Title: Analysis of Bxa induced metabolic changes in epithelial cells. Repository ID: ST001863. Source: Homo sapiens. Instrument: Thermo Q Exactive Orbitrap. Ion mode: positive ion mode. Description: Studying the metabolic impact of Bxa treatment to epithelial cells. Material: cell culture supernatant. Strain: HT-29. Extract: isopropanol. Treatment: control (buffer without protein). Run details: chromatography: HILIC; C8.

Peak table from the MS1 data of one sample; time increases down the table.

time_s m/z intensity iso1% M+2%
383 130.086 2.6e4 - -
383 481.262 2.4e4 22 -
383 314.342 2.0e4 - -
384 158.961 3.7e4 - -
384 184.986 3.6e4 - -
384 254.949 2.4e4 - -
384 353.105 2.3e4 - -
384 236.939 1.4e5 - -
384 303.884 9.8e4 - -
384 494.812 6.3e4 - -
384 250.988 4.5e4 - -
384 139.988 3.1e4 - -
384 523.855 2.8e4 - -
384 471.796 2.6e4 - -
384 188.164 2.2e4 - -
384 208.944 2.1e4 - -
384 124.087 1.7e5 - -
384 197.173 3.6e4 - -
385 152.071 7.5e4 - -
385 313.882 2.9e4 - -
385 667.479 2.5e4 78 -
386 371.316 4.4e4 - -
386 138.091 3.1e4 - -
386 199.108 3.1e4 - -
386 444.223 2.3e4 - -
387 185.115 2.0e4 - -
387 203.081 1.2e5 - -
387 158.027 9.8e4 - -
387 703.508 5.3e4 70 -
387 146.081 2.9e4 - -
387 214.144 2.2e4 - -
387 186.956 1.9e4 - -
387 385.379 5.3e4 22 -
388 296.046 8.3e4 - -
388 172.133 5.0e4 - -
388 500.839 2.3e4 47 -
389 83.060 3.5e4 - -
390 163.133 1.1e5 - -
390 504.296 3.5e4 28 -
390 229.155 2.4e4 - -
390 74.096 1.2e5 - -
390 156.138 2.6e4 - -
391 171.149 6.8e4 - -
391 157.097 4.4e4 - -
391 203.081 1.1e5 - -
391 335.106 2.9e4 - -
391 101.071 5.5e4 - -
391 125.986 2.4e4 - -
391 689.492 2.1e4 68 -
392 74.096 1.0e5 5 -
392 348.138 8.6e4 15 -
392 100.112 3.1e4 - -
392 128.107 2.9e4 - -
392 286.176 2.1e4 - -
392 725.521 3.2e4 78 -
393 146.154 1.9e4 - -
393 170.077 2.7e4 - -
394 134.060 4.1e4 - -
394 170.085 2.7e4 - -
394 217.015 2.2e4 - -
394 124.087 1.9e5 - -
394 790.575 1.0e5 44 -
395 205.097 5.6e4 - -
395 188.071 5.5e4 - -
395 289.047 1.2e5 9 46
395 92.733 2.2e4 - -
396 170.077 2.3e4 - -
396 792.590 7.7e4 59 -
396 228.122 7.7e4 8 -
396 766.575 6.5e4 44 9
397 90.066 3.0e4 - -
397 90.067 2.2e4 - -
397 283.140 2.0e4 22 -
397 86.071 2.0e4 - -
397 170.077 2.2e4 - -
397 297.102 2.2e4 - -
397 520.333 4.7e4 26 -
397 796.621 2.1e4 64 -
398 159.092 1.4e5 - -
398 157.076 6.7e4 13 -
398 475.133 5.1e4 32 -
398 796.584 4.7e4 55 -
398 770.606 3.2e4 55 -
398 679.223 2.6e4 38 -
398 557.207 2.1e4 25 -
398 478.165 2.0e4 - -
399 118.065 9.4e4 8 -
399 206.094 6.2e4 - -
399 318.156 2.2e4 - -
399 89.843 1.9e4 - -
399 159.092 2.0e5 11 -
399 198.185 2.0e5 - -
399 122.096 1.2e5 - -
399 409.187 1.2e5 22 -
399 243.053 6.1e4 9 -
399 132.081 6.0e4 12 -
399 431.169 5.8e4 25 -
399 170.060 3.9e4 - -
399 160.076 2.5e4 - -
399 365.106 2.1e5 12 -
399 144.081 7.9e4 12 -
399 221.092 4.4e4 15 -
399 130.065 3.4e4 - -
399 158.060 2.5e4 - -
399 145.076 2.4e4 - -
400 768.590 4.6e4 42 -
400 794.606 3.8e4 56 -
400 780.553 3.5e4 - -
400 701.205 3.0e4 - -
400 798.601 5.5e4 63 -
400 591.178 2.2e4 32 -
400 794.569 2.0e4 65 -
401 744.591 2.0e5 47 -
401 87.624 7.1e4 - -
401 87.625 4.4e4 - -
401 87.736 2.2e4 - -
401 87.401 2.2e4 - -
401 742.575 1.9e4 42 -
401 87.735 3.5e4 - -
401 87.400 3.4e4 - -
402 124.087 1.7e5 - -
402 170.085 3.5e4 - -
402 197.128 2.5e4 - -
402 772.585 9.9e4 45 -
402 772.622 4.5e4 48 -
402 716.559 3.1e4 48 -
402 730.575 2.0e4 52 -
402 284.149 2.4e4 - -
403 196.170 1.7e5 - -
403 84.509 1.2e5 - -
403 360.150 3.6e4 - -
403 170.077 3.5e4 - -
403 257.129 2.1e4 - -
403 84.621 5.7e4 - -
403 84.622 3.7e4 - -
403 783.069 2.2e4 - -
403 192.065 2.2e4 - -
403 400.343 2.0e4 27 -
403 84.509 1.3e5 - -
403 718.575 1.1e5 41 10
403 84.510 8.0e4 - -
403 209.092 6.7e4 - -
403 250.988 2.0e4 - -
404 124.087 2.1e5 - -
404 196.170 1.9e5 - -
404 170.085 3.7e4 - -
405 763.603 1.3e5 28 6
405 153.074 3.9e4 - -
405 117.066 7.2e4 - -
405 134.060 5.3e4 - -
405 172.085 3.3e4 - -
405 165.113 3.3e4 - -
406 730.539 1.9e4 48 -
406 124.087 2.1e5 - -
406 146.980 4.6e4 - -
406 250.178 2.7e4 - -
406 144.982 1.1e5 - -
406 353.936 1.9e4 - -
407 81.619 2.4e4 - -
407 303.071 5.0e4 - -
407 226.952 4.6e4 - -
407 171.185 3.7e4 12 -
407 74.096 1.5e5 - -
407 296.046 9.8e4 - -
407 102.128 9.5e4 9 -
407 100.112 2.7e4 - -
407 526.432 2.6e4 35 -
407 228.069 2.3e4 - -
407 216.923 2.0e4 - -
408 174.149 2.8e4 - -
408 720.591 1.1e5 42 12
408 720.554 7.0e4 37 10
408 301.285 2.6e4 21 -
409 346.025 6.3e4 10 -
409 136.048 5.2e4 - -
409 756.552 5.1e4 45 -
409 704.523 2.3e4 41 -
409 278.038 4.5e4 14 -
409 406.133 3.4e4 14 -
409 564.359 3.3e4 27 -
409 728.520 2.6e4 49 -
409 191.081 2.6e4 - -
409 325.053 2.1e4 - -
409 436.122 1.9e4 20 -
409 706.538 1.3e5 41 9
409 534.192 4.3e4 - -
409 146.117 2.8e4 - -
409 369.113 2.2e4 20 -
410 128.131 1.8e5 - -
410 118.065 1.9e5 - -
411 173.130 1.8e5 - -
411 692.559 3.5e4 44 -
411 393.309 2.9e4 - -
411 556.173 2.8e4 35 -
411 165.422 1.9e4 - -
411 107.049 1.0e5 6 -
411 365.106 7.9e4 13 -
411 167.086 4.6e4 - -
411 642.131 3.9e4 26 29
411 227.079 3.7e4 15 -
411 419.063 2.0e4 - -
411 465.099 2.0e5 26 3
411 229.097 1.6e5 12 -
411 771.233 1.3e5 40 10
411 562.190 1.1e5 32 -
411 592.223 6.9e4 25 -
411 91.054 5.4e4 12 -
411 677.703 5.1e4 65 -
411 652.160 4.5e4 31 -
411 371.327 4.3e4 19 -
411 353.147 4.1e4 19 -
411 578.155 3.3e4 33 -
411 779.283 2.9e4 38 -
411 196.118 2.7e4 - -
411 613.152 2.5e4 55 -
411 148.076 2.5e4 - -
411 198.974 2.3e4 - -
411 109.092 2.0e4 - -
411 584.674 2.0e4 - -
412 405.162 6.9e4 24 -
412 167.084 4.9e4 - -
412 571.138 4.4e4 26 -
412 776.580 4.2e4 50 -
412 386.036 3.0e4 - -
412 455.070 2.7e4 - -
412 173.453 2.4e4 - -
412 127.125 1.4e5 - -
412 93.070 2.2e4 - -
412 79.054 2.2e4 - -
412 218.100 8.5e4 - -
413 473.149 2.6e4 - -
414 130.097 5.0e4 - -
414 600.167 2.6e4 44 -
414 122.081 2.4e4 - -
414 413.106 1.2e5 20 -
414 481.094 5.5e4 22 -
415 616.162 3.2e4 25 -
415 362.020 2.6e4 - -
415 166.058 7.5e4 - -
415 136.048 5.3e4 - -
415 101.071 4.0e4 - -
415 112.087 2.7e4 - -
415 481.176 3.8e4 20 -
416 130.097 1.3e5 4 -
416 318.191 4.8e4 15 -
416 95.049 4.5e4 - -
416 406.132 4.4e4 - -
417 632.157 2.0e5 29 7
417 385.137 3.6e4 22 -
417 121.065 2.7e4 - -
417 220.037 2.5e4 - -
417 91.054 8.2e4 5 -
417 95.049 5.8e4 - -
417 183.078 3.2e4 - -
417 619.123 2.4e4 31 -
418 610.175 6.6e4 35 9
418 250.165 3.4e4 - -
418 124.087 1.4e5 - -
418 690.116 2.0e4 - -
419 158.154 3.7e4 - -
419 497.089 1.3e5 18 -
420 365.278 1.2e5 19 -
420 174.149 5.6e4 10 -
420 413.106 3.3e4 29 -
420 157.097 2.9e4 - -
420 124.087 1.6e5 5 -
420 203.081 1.2e5 - -
420 102.128 1.0e5 - -
420 343.296 8.2e4 19 -
420 294.033 6.2e4 11 -
420 171.078 2.4e4 - -
420 362.020 9.0e4 13 -
420 250.178 3.2e4 - -
420 146.980 3.2e4 - -
420 481.094 2.4e4 - -
420 430.008 2.1e4 - -
421 74.096 1.7e5 - -
421 316.321 1.6e5 19 -
421 134.060 8.9e4 9 -
421 262.180 3.6e4 23 -
421 330.301 3.3e4 - -
421 130.159 2.7e4 - -
421 221.092 2.5e4 - -
421 128.107 2.1e4 - -
421 171.078 2.4e4 - -
421 526.432 2.4e4 40 -
421 153.074 6.2e4 - -
421 608.386 3.3e4 29 -
421 202.078 3.1e4 - -
421 438.379 2.3e4 28 -
422 226.952 9.8e4 - -
422 172.088 2.4e4 - -
422 74.096 1.6e5 4 -
422 144.982 7.2e4 - -
422 296.046 5.6e4 - -
422 111.055 3.8e4 - -
422 146.081 2.4e4 - -
423 150.128 1.5e5 10 -
423 158.964 2.5e4 - -
423 170.087 2.4e4 - -
423 346.025 2.3e4 - -
423 197.103 2.3e4 - -
423 210.050 9.0e4 10 -
424 379.122 2.8e4 19 -
424 454.111 1.3e5 21 8
424 476.093 3.0e4 17 -
424 363.127 2.6e4 17 -
424 375.099 2.5e4 25 -
424 312.041 1.8e5 8 -
424 132.105 9.6e4 - -
424 465.118 5.1e4 15 -
424 533.105 2.2e4 - -
424 618.194 2.1e4 28 -
424 90.409 1.9e4 - -
425 133.099 4.3e4 - -
425 203.053 2.5e4 - -
425 550.207 3.8e4 20 -
425 469.185 2.1e4 - -
426 329.143 1.6e5 14 -
426 367.121 7.7e4 13 -
426 397.130 6.2e4 17 -
426 205.068 3.1e4 - -
426 154.084 2.4e4 - -
426 447.203 2.0e4 23 -
426 482.219 3.5e4 24 -
426 150.058 6.5e4 - -
426 365.106 2.2e4 - -
426 202.069 2.2e4 - -
427 244.053 5.9e4 10 -
427 799.669 1.2e5 - -
427 761.653 2.2e4 60 19
427 797.653 2.2e4 66 -
428 194.022 1.1e5 - -
428 198.185 1.9e5 - -
428 783.637 4.3e4 54 -
428 192.159 2.3e4 - -
428 152.054 9.4e4 - -
428 773.653 6.4e4 55 13
428 135.027 4.0e4 - -
428 197.103 2.2e4 - -
428 568.163 2.0e4 - -
429 196.170 1.5e5 - -
429 195.026 3.0e4 - -
429 134.060 2.6e4 - -
430 781.620 4.4e4 51 -
430 759.638 1.3e5 52 -
430 262.010 1.0e5 - -
430 757.622 5.1e4 49 -
430 501.031 3.7e4 - -
430 148.043 1.9e4 - -
430 74.096 2.0e5 4 -
430 102.055 9.4e4 - -
430 536.089 8.0e4 18 13
430 87.026 5.1e4 - -
430 707.122 3.1e4 23 15
430 165.113 2.0e4 - -
431 433.043 1.7e5 11 9
431 604.076 5.8e4 24 15
431 151.058 5.6e4 - -
431 329.997 1.5e5 7 4
431 586.120 3.0e4 22 14
432 347.099 1.2e5 11 4
432 518.132 3.0e4 - -
433 415.087 6.8e4 - -
433 568.163 3.9e4 17 -
433 80.049 3.3e4 - -
433 483.074 3.3e4 17 -
433 500.176 3.0e4 12 -
434 156.077 7.5e4 7 -
434 134.106 6.3e4 - -
434 753.588 1.0e5 43 11
434 727.573 4.1e4 - -
434 751.573 4.1e4 - -
435 329.143 1.7e5 12 -
435 152.070 7.7e4 - -
435 133.099 4.5e4 - -
435 618.194 2.4e4 - -
435 705.591 1.4e5 38 9
435 550.207 4.1e4 26 -
435 286.176 1.9e4 - -
436 729.591 1.6e5 49 -
436 196.170 1.4e5 - -
436 221.026 8.0e4 - -
436 465.118 6.1e4 15 -
436 166.086 2.0e5 10 -
436 717.591 9.7e4 47 14
436 199.044 6.0e4 - -
436 490.132 4.0e4 21 -
436 177.062 3.2e4 - -
436 289.013 3.2e4 - -
436 442.090 2.5e4 - -
437 472.121 3.9e4 19 -
437 134.117 2.8e4 - -
437 146.092 5.6e4 - -
437 100.112 1.9e4 - -
437 196.170 1.6e5 - -
438 198.185 2.0e5 - -
438 161.092 8.4e4 8 -
438 144.065 6.9e4 - -
438 78.175 5.9e4 - -
